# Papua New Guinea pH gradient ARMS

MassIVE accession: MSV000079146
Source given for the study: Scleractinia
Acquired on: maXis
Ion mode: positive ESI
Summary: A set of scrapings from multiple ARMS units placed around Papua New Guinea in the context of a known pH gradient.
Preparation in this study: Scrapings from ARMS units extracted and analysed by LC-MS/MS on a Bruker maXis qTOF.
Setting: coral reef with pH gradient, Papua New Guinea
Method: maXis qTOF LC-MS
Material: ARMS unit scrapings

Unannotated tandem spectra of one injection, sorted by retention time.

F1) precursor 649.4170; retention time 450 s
m/z                Relative intensity
347.1935           1.00
348.1953           0.31
337.2687           0.22
349.2030           0.06
338.2728           0.04
325.2127           0.03
326.1933           0.03
413.2538           0.03
348.9004           0.03
185.0607           0.03
456.2267           0.03
457.2304           0.03
211.1160           0.03
350.1990           0.03

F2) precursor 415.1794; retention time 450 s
m/z                Relative intensity
347.1919           1.00
348.1996           0.36
326.1933           0.18
299.1272           0.17
357.1794           0.16
377.1296           0.15
279.0938           0.15
353.2260           0.15
150.1305           0.14
303.0814           0.14
251.0528           0.14
341.1813           0.14
413.2980           0.14
254.8543           0.13

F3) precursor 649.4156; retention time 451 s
m/z                Relative intensity
337.2718           1.00
347.1957           0.84
348.1951           0.41
349.2137           0.30
347.2491           0.25
323.1947           0.22
376.2693           0.22
336.2946           0.21
338.2754           0.21
324.1916           0.20
175.1031           0.16
472.1396           0.16
304.6886           0.15
332.2253           0.14

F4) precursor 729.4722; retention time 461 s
m/z                Relative intensity
729.4725           1.00
416.2220           0.28
226.9479           0.26
378.3532           0.22
200.9505           0.18
316.2005           0.18
683.8834           0.17
710.3870           0.16
173.1336           0.16
304.9042           0.15
457.8961           0.15
602.4175           0.14
268.9351           0.14
421.9095           0.14

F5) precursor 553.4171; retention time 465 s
m/z                Relative intensity
299.1940           1.00
300.1962           0.20
301.1990           0.12
352.1606           0.06
220.9289           0.06
431.1640           0.06
511.3646           0.06
328.9520           0.06
302.2122           0.05
415.1816           0.05
202.1675           0.04
551.3570           0.04
312.1839           0.04
464.3475           0.04

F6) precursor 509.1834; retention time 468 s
m/z                Relative intensity
373.2095           1.00
374.2152           0.23
294.1683           0.16
237.2172           0.16
347.2197           0.15
152.0685           0.14
357.0039           0.14
375.2086           0.13
179.0678           0.13
427.3023           0.13
484.0326           0.13
288.9148           0.12
364.1844           0.12
420.8106           0.12

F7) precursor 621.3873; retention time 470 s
m/z                Relative intensity
621.3941           1.00
492.2018           0.23
367.2073           0.22
529.3223           0.19
109.1031           0.18
619.3045           0.18
277.1496           0.17
137.0513           0.17
467.3302           0.17
530.3469           0.17
330.8983           0.16
367.2709           0.16
501.3015           0.16
477.2780           0.15

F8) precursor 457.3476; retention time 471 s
m/z                Relative intensity
457.3474           1.00
281.0154           0.15
286.9617           0.15
343.1923           0.13
346.2326           0.12
156.9586           0.12
163.1140           0.12
158.0575           0.12
454.2308           0.11
317.1910           0.11
350.2101           0.11
279.1402           0.10
401.2413           0.10
212.0278           0.09

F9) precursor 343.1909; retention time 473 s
m/z                Relative intensity
343.1948           1.00
93.0703            0.30
287.2453           0.23
205.0570           0.23
153.0661           0.22
171.0394           0.22
210.0533           0.22
287.1709           0.22
119.0916           0.21
175.1422           0.21
137.1303           0.20
229.1300           0.19
97.9694            0.19
120.0841           0.19

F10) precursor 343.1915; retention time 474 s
m/z                Relative intensity
343.1932           1.00
184.0391           0.23
119.0115           0.22
224.0734           0.21
263.0889           0.17
163.0496           0.15
147.0499           0.15
135.0099           0.13
110.9747           0.13
183.0346           0.13
275.0891           0.13
291.1650           0.12
133.0939           0.12
209.1173           0.12

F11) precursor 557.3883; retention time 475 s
m/z                Relative intensity
557.3948           1.00
525.3605           0.16
491.7163           0.12
220.9297           0.11
526.3671           0.11
253.9187           0.09
247.1805           0.09
528.3826           0.09
152.0783           0.09
527.3790           0.08
415.2926           0.08
216.9308           0.08
389.2386           0.08
226.9456           0.08

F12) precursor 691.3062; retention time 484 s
m/z                Relative intensity
216.9171           1.00
288.9348           0.79
598.1363           0.73
336.9366           0.64
313.2148           0.63
90.9805            0.59
602.1823           0.59
675.1665           0.58
109.1015           0.56
615.0735           0.54
121.0835           0.53
523.2689           0.53
624.2039           0.52
642.1315           0.52

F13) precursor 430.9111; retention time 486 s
m/z                Relative intensity
158.9623           1.00
429.3155           0.36
363.2252           0.28
226.9488           0.23
390.2842           0.22
226.9789           0.19
111.1394           0.17
429.2528           0.17
382.9976           0.16
428.4388           0.16
318.1395           0.15
409.2760           0.15
373.2915           0.14
388.1835           0.13

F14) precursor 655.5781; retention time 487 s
m/z                Relative intensity
339.2881           1.00
340.2871           0.28
341.2958           0.13
400.0921           0.07
337.0930           0.07
363.2284           0.06
244.9238           0.06
296.8818           0.06
364.2532           0.06
313.2063           0.05
341.2199           0.05
452.8481           0.05
314.9458           0.05
366.8979           0.05

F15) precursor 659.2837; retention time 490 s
m/z                Relative intensity
659.2906           1.00
656.4165           0.07
629.2057           0.07
316.9345           0.06
352.2316           0.05
184.0723           0.05
313.2357           0.05
351.2307           0.05
353.2246           0.05
498.8312           0.04
437.1927           0.04
226.9525           0.04
564.4668           0.04
629.2470           0.04

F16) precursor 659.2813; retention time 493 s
m/z                Relative intensity
659.2879           1.00
629.2250           0.18
336.9362           0.15
198.1228           0.12
226.9505           0.12
591.2170           0.12
312.9608           0.12
291.1897           0.11
561.3215           0.11
279.1252           0.10
301.2254           0.10
633.2646           0.09
656.4311           0.09
233.9309           0.09

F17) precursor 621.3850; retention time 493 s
m/z                Relative intensity
621.3911           1.00
563.3538           0.40
564.3476           0.23
503.3075           0.23
306.1503           0.17
565.3386           0.17
262.9219           0.15
353.9128           0.15
221.1759           0.15
504.3056           0.14
545.3068           0.13
158.9706           0.13
502.3395           0.12
272.9421           0.11

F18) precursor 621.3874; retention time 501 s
m/z                Relative intensity
621.3897           1.00
503.3119           0.11
529.3346           0.11
158.9624           0.10
278.9048           0.09
504.3153           0.09
246.1549           0.09
363.2841           0.09
226.9452           0.08
261.1425           0.08
347.1041           0.08
530.3262           0.08
535.3400           0.08
164.9137           0.08

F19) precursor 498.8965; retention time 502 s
m/z                Relative intensity
226.9521           1.00
158.9634           0.25
117.0784           0.18
200.9445           0.15
227.9526           0.15
362.9390           0.15
294.9329           0.13
193.0924           0.13
451.2632           0.13
431.3097           0.12
496.2983           0.12
83.8787            0.11
206.9270           0.11
301.2208           0.11

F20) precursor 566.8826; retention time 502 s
m/z                Relative intensity
226.9495           1.00
158.9646           0.30
301.1897           0.18
312.1819           0.16
177.0915           0.13
430.8841           0.13
565.3439           0.13
463.3327           0.12
531.3551           0.12
563.4573           0.12
487.2201           0.12
227.9541           0.11
323.0849           0.11
184.0687           0.10

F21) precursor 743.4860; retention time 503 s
m/z                Relative intensity
200.9509           1.00
336.9264           0.96
472.9340           0.66
371.2102           0.62
389.2389           0.59
424.9073           0.54
226.9428           0.53
243.9248           0.52
513.0019           0.52
472.9084           0.51
265.9604           0.50
474.9074           0.50
547.8415           0.50
229.1970           0.49

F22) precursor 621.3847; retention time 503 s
m/z                Relative intensity
621.3918           1.00
503.3042           0.19
530.3336           0.15
249.1559           0.15
544.3163           0.15
128.9527           0.14
177.0826           0.14
237.1498           0.14
349.1806           0.14
619.4375           0.13
142.9380           0.13
277.1134           0.13
339.2849           0.12
529.3487           0.12

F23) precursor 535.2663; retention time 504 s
m/z                Relative intensity
507.2764           1.00
461.2409           0.58
194.9357           0.33
533.4511           0.30
267.1468           0.29
221.1493           0.28
508.2896           0.28
262.9235           0.27
423.2974           0.27
435.2552           0.26
509.3311           0.26
395.2267           0.25
434.2053           0.23
516.2473           0.23

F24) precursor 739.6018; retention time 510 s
m/z                Relative intensity
381.2956           1.00
382.3035           0.35
329.2702           0.10
283.2083           0.10
472.8910           0.10
737.5271           0.09
357.1230           0.09
218.9162           0.09
158.9621           0.09
200.1353           0.08
537.0995           0.08
641.8597           0.08
673.4394           0.08
738.0082           0.08

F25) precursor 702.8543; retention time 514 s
m/z                Relative intensity
226.9496           1.00
362.9261           0.16
491.2534           0.16
699.4916           0.14
232.9210           0.14
348.9463           0.12
184.0691           0.12
430.9208           0.12
555.4138           0.11
671.4549           0.11
174.1302           0.11
299.2178           0.11
699.9601           0.11
408.1974           0.11

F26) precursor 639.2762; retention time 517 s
m/z                Relative intensity
639.2833           1.00
621.2825           0.68
552.2764           0.47
579.2653           0.37
535.2729           0.35
553.2737           0.34
580.2614           0.25
227.9512           0.24
345.2163           0.19
507.2926           0.18
499.4744           0.17
369.1981           0.17
555.2918           0.16
634.8927           0.16

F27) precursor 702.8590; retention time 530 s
m/z                Relative intensity
226.9476           1.00
362.9241           0.15
158.9634           0.14
294.9377           0.12
242.9227           0.10
647.7031           0.09
184.0715           0.08
462.9089           0.08
385.2357           0.08
306.1666           0.07
673.4305           0.07
334.2844           0.07
298.8698           0.07
496.8175           0.07

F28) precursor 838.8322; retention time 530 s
m/z                Relative intensity
430.9136           1.00
226.9482           0.77
362.9286           0.52
498.8930           0.36
566.8844           0.29
336.9313           0.19
363.9257           0.19
363.9561           0.15
425.1241           0.15
295.9867           0.15
486.9041           0.15
757.8757           0.15
353.9229           0.15
499.9231           0.15

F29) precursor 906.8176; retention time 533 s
m/z                Relative intensity
226.9505           1.00
430.9125           0.39
362.9266           0.27
498.9094           0.25
841.5927           0.22
404.9142           0.21
257.1315           0.19
633.7838           0.19
481.9148           0.16
364.9271           0.15
752.8104           0.15
341.1601           0.15
634.2999           0.15
566.8940           0.14

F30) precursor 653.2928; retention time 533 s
m/z                Relative intensity
653.2977           1.00
566.2892           0.99
226.9508           0.49
567.2889           0.44
621.2713           0.29
242.9296           0.22
404.9109           0.21
593.2709           0.19
565.2869           0.19
230.0414           0.18
568.2977           0.18
243.9266           0.18
492.1890           0.17
310.2375           0.15

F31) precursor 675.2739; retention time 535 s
m/z                Relative intensity
200.9525           1.00
675.2805           0.69
643.2496           0.54
587.2414           0.31
336.9263           0.30
354.8267           0.19
184.0712           0.18
349.2684           0.18
589.3018           0.17
243.9438           0.17
616.2524           0.17
673.4221           0.17
584.2448           0.16
404.9124           0.16

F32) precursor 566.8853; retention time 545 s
m/z                Relative intensity
226.9495           1.00
158.9656           0.39
148.1190           0.15
159.9683           0.15
291.2068           0.12
369.0744           0.12
240.1510           0.12
297.9083           0.11
197.1380           0.11
223.1546           0.10
356.2606           0.09
310.3083           0.09
150.1387           0.09
223.1308           0.09

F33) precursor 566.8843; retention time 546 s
m/z                Relative intensity
226.9500           1.00
158.9638           0.39
362.9212           0.11
132.0927           0.10
565.3598           0.10
277.1800           0.10
228.9502           0.09
400.1359           0.09
564.5036           0.09
169.1064           0.09
292.8662           0.09
318.2213           0.08
521.2574           0.08
211.1517           0.08

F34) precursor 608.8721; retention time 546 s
m/z                Relative intensity
200.9523           1.00
336.9261           0.21
265.9553           0.17
226.9518           0.15
270.9759           0.13
169.0288           0.12
365.2300           0.12
107.9754           0.11
378.2415           0.10
607.2934           0.09
310.9182           0.09
227.9515           0.09
232.0594           0.09
546.3245           0.08

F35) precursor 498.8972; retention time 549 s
m/z                Relative intensity
158.9633           1.00
226.9503           0.44
294.9570           0.13
110.1073           0.12
293.9155           0.11
322.1307           0.07
161.0040           0.06
251.1607           0.06
497.2702           0.06

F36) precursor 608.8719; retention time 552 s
m/z                Relative intensity
200.9512           1.00
268.9390           0.23
336.9244           0.19
393.3059           0.16
438.5002           0.16
337.9335           0.15
159.1187           0.15
242.9250           0.14
273.0835           0.14
181.0845           0.13
348.2819           0.13
502.7545           0.13
106.9481           0.12
394.3094           0.12

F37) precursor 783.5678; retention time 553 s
m/z                Relative intensity
393.2974           1.00
413.2652           0.66
414.2672           0.29
394.2993           0.25
395.3001           0.05
226.9516           0.05
415.2740           0.04
301.1392           0.04
310.9305           0.03
336.9201           0.03
358.1362           0.02
393.3956           0.02
430.9150           0.02
242.9184           0.02

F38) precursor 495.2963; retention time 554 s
m/z                Relative intensity
495.2983           1.00
158.9612           0.20
226.9473           0.16
292.9131           0.12
155.0474           0.11
288.9264           0.10
228.9014           0.09
350.2221           0.09
273.8065           0.09
357.1200           0.08
419.1582           0.08
142.9401           0.08
451.2803           0.08
454.2191           0.08

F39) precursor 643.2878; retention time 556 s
m/z                Relative intensity
643.2909           1.00
226.9468           0.18
200.9486           0.15
336.9322           0.11
402.4546           0.09
244.9447           0.09
446.9229           0.09
240.9709           0.08
300.8993           0.08
306.9049           0.08
386.4040           0.08
416.9034           0.07
174.9500           0.07
310.9240           0.07

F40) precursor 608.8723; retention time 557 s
m/z                Relative intensity
200.9502           1.00
226.9506           0.23
136.1137           0.16
201.0657           0.14
476.3209           0.14
423.1070           0.12
129.9872           0.11
366.2676           0.10
393.2924           0.10
265.9531           0.09
266.9536           0.09
460.9406           0.09
175.1475           0.09
197.9762           0.09

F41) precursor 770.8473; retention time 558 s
m/z                Relative intensity
226.9490           1.00
362.9220           0.43
430.9182           0.38
294.9386           0.19
150.1281           0.15
301.2065           0.12
362.9916           0.12
638.4158           0.12
435.1658           0.12
132.9880           0.12
161.0971           0.12
174.9315           0.12
363.9228           0.11
550.9978           0.11

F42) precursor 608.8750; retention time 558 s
m/z                Relative intensity
200.9503           1.00
226.9434           0.22
294.9633           0.18
336.9243           0.18
280.1389           0.15
378.9091           0.14
416.8748           0.14
242.9192           0.14
268.9473           0.14
521.1370           0.13
201.9566           0.12
391.2112           0.12
605.4285           0.12
541.5043           0.12

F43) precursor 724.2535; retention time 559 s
m/z                Relative intensity
683.2341           1.00
685.2266           0.48
684.2321           0.39
686.2296           0.38
226.9490           0.24
336.9306           0.16
184.0757           0.15
683.3350           0.14
683.4100           0.13
721.5167           0.13
366.9165           0.13
307.1464           0.12
479.2369           0.12
521.3522           0.11

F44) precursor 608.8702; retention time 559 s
m/z                Relative intensity
336.9250           1.00
200.9507           0.86
404.9203           0.36
226.9478           0.32
268.9453           0.22
362.9208           0.15
404.9630           0.14
310.9257           0.13
235.1282           0.12
90.9801            0.12
150.1286           0.11
259.9223           0.11
504.2226           0.11
514.9012           0.11

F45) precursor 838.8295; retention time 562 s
m/z                Relative intensity
226.9483           1.00
430.9148           0.96
362.9230           0.68
294.9344           0.36
566.8829           0.29
431.9221           0.28
227.0085           0.24
424.2877           0.22
431.4176           0.20
200.9575           0.19
387.0310           0.19
434.8970           0.19
775.0997           0.18
227.9527           0.18

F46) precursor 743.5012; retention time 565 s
m/z                Relative intensity
336.9253           1.00
200.9512           0.88
743.5086           0.85
404.9123           0.44
226.9530           0.42
158.9713           0.23
385.2573           0.23
430.9101           0.23
472.9031           0.21
130.9974           0.21
265.9656           0.20
201.9513           0.20
394.3101           0.18
363.9238           0.17

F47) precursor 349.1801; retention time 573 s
m/z                Relative intensity
349.1853           1.00
261.1465           0.19
233.0973           0.16
242.0542           0.14
249.1371           0.14
237.1101           0.13
265.1043           0.13
327.0436           0.12
281.1802           0.10
281.8982           0.07
343.0531           0.05
229.1338           0.05

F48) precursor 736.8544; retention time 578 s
m/z                Relative intensity
226.9479           1.00
362.9269           0.46
158.9582           0.26
430.9139           0.26
265.9645           0.19
217.0988           0.14
464.8916           0.13
634.8633           0.13
706.8560           0.13
396.8711           0.12
472.8944           0.12
394.3218           0.12
379.1447           0.12
421.9397           0.12

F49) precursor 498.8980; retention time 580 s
m/z                Relative intensity
158.9631           1.00
226.9518           0.48
90.9773            0.12
230.9267           0.11
496.3260           0.08
158.9928           0.07
248.9360           0.06
229.0403           0.06
159.9680           0.06
228.9551           0.06
338.9001           0.06
497.3040           0.06
411.2067           0.05
497.3530           0.05

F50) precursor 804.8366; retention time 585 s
m/z                Relative intensity
226.9479           1.00
566.8882           0.75
634.8835           0.54
362.9290           0.54
430.9164           0.51
498.9050           0.47
363.9373           0.38
668.0963           0.37
328.9029           0.35
603.3115           0.35
666.8403           0.35
202.0098           0.34
702.8428           0.31
368.8745           0.30

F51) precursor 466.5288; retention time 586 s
m/z                Relative intensity
158.9663           1.00
226.9544           0.98
302.0524           0.65
293.1364           0.64
197.9778           0.62
235.1233           0.59
175.9109           0.57
118.9753           0.50
329.1647           0.49
107.9655           0.48
401.2369           0.48
183.0669           0.47
240.2658           0.47
48.9789            0.45

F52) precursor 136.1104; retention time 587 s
m/z                Relative intensity
121.0888           1.00
136.1118           0.46
120.0804           0.39
106.0662           0.21
119.0730           0.11
134.0930           0.11
93.0576            0.07
104.0508           0.06
122.0915           0.06
107.0688           0.06
93.0718            0.06
94.0672            0.06
103.0535           0.05
91.0565            0.05

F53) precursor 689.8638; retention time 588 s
m/z                Relative intensity
226.9516           1.00
158.9647           0.44
200.9493           0.37
336.9232           0.31
472.9157           0.29
410.8899           0.25
343.1282           0.19
145.9596           0.19
623.2355           0.18
686.5959           0.18
369.2474           0.17
634.8506           0.17
538.9321           0.16
540.8836           0.16

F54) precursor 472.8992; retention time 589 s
m/z                Relative intensity
200.9521           1.00
471.3341           0.17
265.9645           0.15
336.9373           0.14
132.9636           0.12
202.8969           0.11
129.9890           0.11
270.9797           0.11
158.9808           0.09
266.1040           0.09
242.0765           0.09
197.9662           0.08
267.0626           0.08
226.9588           0.08

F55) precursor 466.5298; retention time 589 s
m/z                Relative intensity
466.5327           1.00
200.2155           0.12
223.0061           0.10
226.9503           0.10
237.1107           0.10
310.9224           0.09
355.1011           0.09
230.9213           0.09
426.0252           0.08
129.9868           0.07
283.1198           0.07
265.9541           0.07
357.1367           0.07
158.9657           0.07

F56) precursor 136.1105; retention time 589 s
m/z                Relative intensity
121.0884           1.00
136.1123           0.42
120.0813           0.29
122.0899           0.26
106.0661           0.18
134.0958           0.18
107.0688           0.09
92.0596            0.06
91.0581            0.06
94.0620            0.05
119.0572           0.05
96.0819            0.05
104.0514           0.04
103.9540           0.04

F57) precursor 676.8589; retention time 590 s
m/z                Relative intensity
226.9484           1.00
200.9500           0.86
336.9270           0.48
362.9221           0.36
265.9594           0.36
430.9169           0.30
158.9619           0.28
404.9129           0.26
242.9156           0.22
201.9562           0.19
472.8105           0.19
596.0697           0.17
202.9558           0.17
294.9471           0.16

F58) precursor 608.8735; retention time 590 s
m/z                Relative intensity
200.9511           1.00
226.9506           0.25
336.9225           0.23
158.9655           0.14
325.1601           0.09
440.9572           0.09
197.0538           0.09
374.1609           0.09
605.8954           0.09
243.9479           0.08
387.2428           0.08
406.8355           0.08
244.9329           0.08
270.9756           0.08

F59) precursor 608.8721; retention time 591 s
m/z                Relative intensity
200.9510           1.00
226.9478           0.33
336.9285           0.22
129.9846           0.19
158.9604           0.15
310.9218           0.13
266.9726           0.11
239.9457           0.11
428.8567           0.10
130.9781           0.09
292.1359           0.09
605.3881           0.09
201.9579           0.09
367.8950           0.08

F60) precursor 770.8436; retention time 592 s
m/z                Relative intensity
226.9495           1.00
430.9108           0.60
362.9220           0.50
498.8995           0.14
294.9322           0.13
363.9293           0.11
364.9422           0.09
158.9605           0.09
227.9542           0.08
150.1277           0.06
596.8923           0.06
625.8647           0.06
637.2672           0.06
358.3907           0.06

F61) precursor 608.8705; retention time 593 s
m/z                Relative intensity
200.9491           1.00
226.9516           0.34
336.9249           0.27
337.9333           0.14
158.9624           0.13
265.9601           0.12
404.9004           0.11
443.1386           0.08
242.9234           0.07
268.9376           0.07
133.9809           0.07
340.8977           0.07
378.9101           0.07
542.0262           0.07

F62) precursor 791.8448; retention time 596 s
m/z                Relative intensity
226.9515           1.00
472.9097           0.20
608.8857           0.17
200.9520           0.16
158.9605           0.15
448.9171           0.15
392.9193           0.14
467.5507           0.14
287.1454           0.14
489.9008           0.14
728.8923           0.13
404.9103           0.13
336.9246           0.13
437.1754           0.12

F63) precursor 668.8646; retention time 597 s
m/z                Relative intensity
226.9527           1.00
362.9268           0.57
227.9568           0.24
430.9188           0.23
394.8900           0.17
498.8929           0.16
665.4985           0.16
547.8805           0.15
566.9077           0.15
291.1188           0.15
634.8812           0.15
636.8633           0.15
200.9516           0.14
665.2007           0.13

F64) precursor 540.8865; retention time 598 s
m/z                Relative intensity
200.9525           1.00
226.9500           0.33
265.9695           0.28
158.9613           0.19
221.9756           0.14
378.9010           0.14
376.2199           0.13
242.9371           0.12
197.9771           0.12
405.2039           0.11
267.0231           0.11
311.9333           0.11
499.3773           0.11
227.9516           0.11

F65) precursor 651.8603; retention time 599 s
m/z                Relative intensity
226.9510           1.00
243.9383           0.66
158.9620           0.50
379.9155           0.31
242.9280           0.28
265.9646           0.25
306.9097           0.24
142.9405           0.21
174.9586           0.20
635.7965           0.20
129.9870           0.19
519.2221           0.19
228.9563           0.19
468.9416           0.18

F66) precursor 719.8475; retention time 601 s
m/z                Relative intensity
226.9520           1.00
158.9603           0.42
362.9254           0.32
243.9409           0.31
600.8350           0.20
380.9593           0.19
247.7782           0.17
447.9084           0.17
294.9466           0.17
652.8590           0.17
378.9182           0.17
446.8960           0.17
173.0731           0.16
669.2637           0.16

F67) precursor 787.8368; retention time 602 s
m/z                Relative intensity
226.9488           1.00
158.9714           0.41
362.9223           0.39
243.9410           0.37
446.9017           0.34
242.9258           0.32
378.9117           0.30
651.3038           0.29
404.9070           0.27
430.9119           0.27
294.9295           0.26
336.9414           0.26
447.9033           0.21
311.9234           0.19

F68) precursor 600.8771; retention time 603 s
m/z                Relative intensity
226.9490           1.00
430.9129           0.43
158.9640           0.39
362.9231           0.25
363.9362           0.17
227.9534           0.16
404.9349           0.16
567.8203           0.16
533.3239           0.15
598.5869           0.15
294.9323           0.14
498.8976           0.14
431.9166           0.14
597.8762           0.14

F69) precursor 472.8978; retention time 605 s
m/z                Relative intensity
200.9519           1.00
129.9898           0.68
158.9647           0.47
107.9697           0.34
226.9471           0.33
470.3282           0.32
172.1149           0.30
321.1622           0.29
167.0380           0.28
376.3645           0.28
471.3213           0.27
471.3342           0.26
363.1694           0.23
407.2073           0.23

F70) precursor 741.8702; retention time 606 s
m/z                Relative intensity
200.9562           1.00
336.9287           0.58
226.9537           0.57
401.9460           0.52
265.9596           0.36
362.9266           0.33
447.8993           0.33
404.9127           0.25
268.9596           0.23
158.9646           0.21
294.9318           0.20
498.8972           0.19
381.3267           0.19
472.8936           0.18

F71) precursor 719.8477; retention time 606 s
m/z                Relative intensity
226.9521           1.00
310.9291           0.27
378.9071           0.25
158.9650           0.22
228.9603           0.22
362.9265           0.21
651.2945           0.21
242.9281           0.18
498.8848           0.16
244.9749           0.16
469.3317           0.15
379.9258           0.15
635.7994           0.15
243.9434           0.14

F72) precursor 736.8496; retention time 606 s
m/z                Relative intensity
226.9493           1.00
362.9272           0.38
634.8649           0.35
566.8864           0.33
430.9172           0.31
702.8732           0.26
158.9651           0.23
379.9053           0.19
394.8878           0.19
634.9048           0.19
353.2740           0.17
532.8600           0.17
498.8845           0.17
463.8802           0.17

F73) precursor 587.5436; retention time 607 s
m/z                Relative intensity
587.5524           1.00
200.9522           0.19
226.9488           0.17
407.8659           0.12
171.0043           0.10
405.9348           0.09
430.9202           0.09
151.1112           0.08
158.9674           0.08
384.8634           0.08
243.9370           0.08
332.9198           0.08
424.8643           0.08
245.9444           0.08

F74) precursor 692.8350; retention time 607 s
m/z                Relative intensity
226.9530           1.00
336.9267           0.44
352.8939           0.32
200.9532           0.26
158.9645           0.20
404.9150           0.17
337.9572           0.16
397.2405           0.16
435.3230           0.15
294.9521           0.14
348.9146           0.14
234.9342           0.13
243.9447           0.13
362.9316           0.12

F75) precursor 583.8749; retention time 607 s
m/z                Relative intensity
158.9632           1.00
226.9529           0.91
243.9386           0.54
242.9296           0.44
265.9584           0.38
200.9529           0.33
581.3668           0.27
245.9506           0.26
271.2031           0.26
107.9663           0.24
197.9862           0.24
244.9933           0.23
397.2286           0.22
509.3013           0.22

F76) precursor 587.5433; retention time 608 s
m/z                Relative intensity
587.5435           1.00
226.9514           0.41
158.9637           0.23
200.9503           0.23
216.9190           0.18
336.9301           0.17
227.9532           0.14
554.3631           0.13
584.3424           0.12
340.9215           0.10
362.9128           0.10
233.1881           0.10
160.9636           0.09
270.9753           0.09

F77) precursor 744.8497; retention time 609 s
m/z                Relative intensity
226.9472           1.00
200.9504           0.88
336.9223           0.87
404.9104           0.57
447.9153           0.32
401.9308           0.29
265.9643           0.28
266.9563           0.23
469.9260           0.22
654.3985           0.22
294.9216           0.22
228.9728           0.21
404.0323           0.21
158.9631           0.20

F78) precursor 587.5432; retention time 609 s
m/z                Relative intensity
587.5451           1.00
226.9474           0.22
107.9685           0.21
200.9500           0.19
158.9627           0.13
243.9359           0.12
404.9267           0.11
333.9557           0.10
430.9529           0.10
362.9189           0.09
527.4427           0.09
134.9989           0.09
249.1451           0.09
265.9557           0.09

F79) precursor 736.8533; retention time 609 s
m/z                Relative intensity
226.9495           1.00
430.9114           0.80
566.8784           0.44
362.9214           0.44
498.8941           0.28
634.8672           0.23
200.9552           0.21
368.8843           0.19
294.9312           0.19
530.8947           0.19
343.2280           0.18
483.3167           0.18
702.8653           0.18
106.9514           0.16

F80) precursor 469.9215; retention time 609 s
m/z                Relative intensity
200.9511           1.00
265.9630           0.95
129.9862           0.81
197.9742           0.58
158.9579           0.44
226.9455           0.42
468.1085           0.32
467.0939           0.24
427.3701           0.18
432.3546           0.18
350.9586           0.17
270.9709           0.17
429.3225           0.16
467.3109           0.16

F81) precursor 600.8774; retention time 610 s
m/z                Relative intensity
226.9500           1.00
362.9224           0.65
566.8842           0.43
430.9151           0.34
294.9398           0.33
498.9010           0.28
200.9430           0.26
394.8799           0.25
158.9600           0.25
128.8684           0.19
336.9305           0.18
199.1115           0.18
360.3718           0.18
235.0874           0.17

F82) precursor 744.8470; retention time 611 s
m/z                Relative intensity
472.8984           1.00
226.9525           0.87
336.9236           0.70
200.9528           0.48
362.9251           0.47
469.9259           0.43
540.8964           0.33
430.9123           0.29
404.9149           0.24
541.8828           0.24
265.9595           0.23
401.9186           0.22
158.9628           0.22
506.9316           0.20

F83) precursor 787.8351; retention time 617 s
m/z                Relative intensity
226.9499           1.00
447.8988           0.37
362.9228           0.19
242.9199           0.19
634.8910           0.17
129.9857           0.16
313.1353           0.12
219.0401           0.12
379.9201           0.12
158.9596           0.11
336.9221           0.11
667.8450           0.11
404.9243           0.11
665.9412           0.11

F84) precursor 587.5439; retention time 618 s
m/z                Relative intensity
587.5503           1.00
362.9240           0.30
226.9523           0.25
449.1896           0.20
336.9324           0.20
293.1752           0.18
243.9646           0.18
472.9058           0.16
158.9598           0.15
259.9153           0.15
265.9583           0.15
474.1823           0.15
409.1501           0.14
430.9078           0.14

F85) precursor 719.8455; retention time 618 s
m/z                Relative intensity
226.9498           1.00
362.9259           0.39
243.9413           0.39
158.9598           0.21
310.9168           0.19
218.9254           0.18
430.9146           0.15
608.8913           0.14
586.5010           0.13
311.9322           0.13
227.9498           0.13
330.1163           0.13
401.9320           0.13
528.8896           0.12

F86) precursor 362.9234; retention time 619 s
m/z                Relative intensity
158.9806           1.00
90.9862            0.24
226.9709           0.18
230.0842           0.16
345.2793           0.14
361.2953           0.12
232.0750           0.11
242.0739           0.11
240.0900           0.11
253.0620           0.11
360.3746           0.11
70.9095            0.10
201.0625           0.09
361.2419           0.08

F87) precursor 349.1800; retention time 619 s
m/z                Relative intensity
217.0569           1.00
317.2334           0.89
195.0739           0.70
230.0872           0.68
216.0728           0.61
226.0925           0.55
347.2979           0.54
346.8677           0.38

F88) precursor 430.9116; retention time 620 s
m/z                Relative intensity
158.9915           1.00
226.9920           0.42
90.9949            0.11
311.3500           0.10
164.1491           0.10
271.1217           0.09
227.9998           0.09
257.1869           0.09
184.9220           0.09
429.3949           0.09
165.1119           0.08
294.9923           0.08
159.0259           0.07
159.9937           0.07

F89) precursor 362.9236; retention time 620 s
m/z                Relative intensity
158.9904           1.00
230.0989           0.39
90.9912            0.34
226.9868           0.29
240.1027           0.20
346.2728           0.19
261.2599           0.17
158.9205           0.17
295.1941           0.15
307.1971           0.15
361.2653           0.14
217.0719           0.13
232.0970           0.12
185.0128           0.11

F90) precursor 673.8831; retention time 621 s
m/z                Relative intensity
200.9875           1.00
266.0108           0.48
226.9904           0.39
130.0082           0.28
336.9851           0.24
216.9604           0.19
249.9293           0.19
158.9900           0.18
227.9975           0.16
439.9613           0.16
508.3334           0.16
378.9666           0.15
582.9863           0.14
404.9796           0.14

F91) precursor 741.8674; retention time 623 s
m/z                Relative intensity
336.9624           1.00
226.9772           0.97
265.9888           0.79
200.9723           0.55
401.9709           0.41
362.9769           0.29
158.9790           0.26
129.9974           0.24
336.6609           0.22
298.9640           0.22
540.9536           0.21
150.1422           0.21
227.9785           0.21
378.9630           0.20
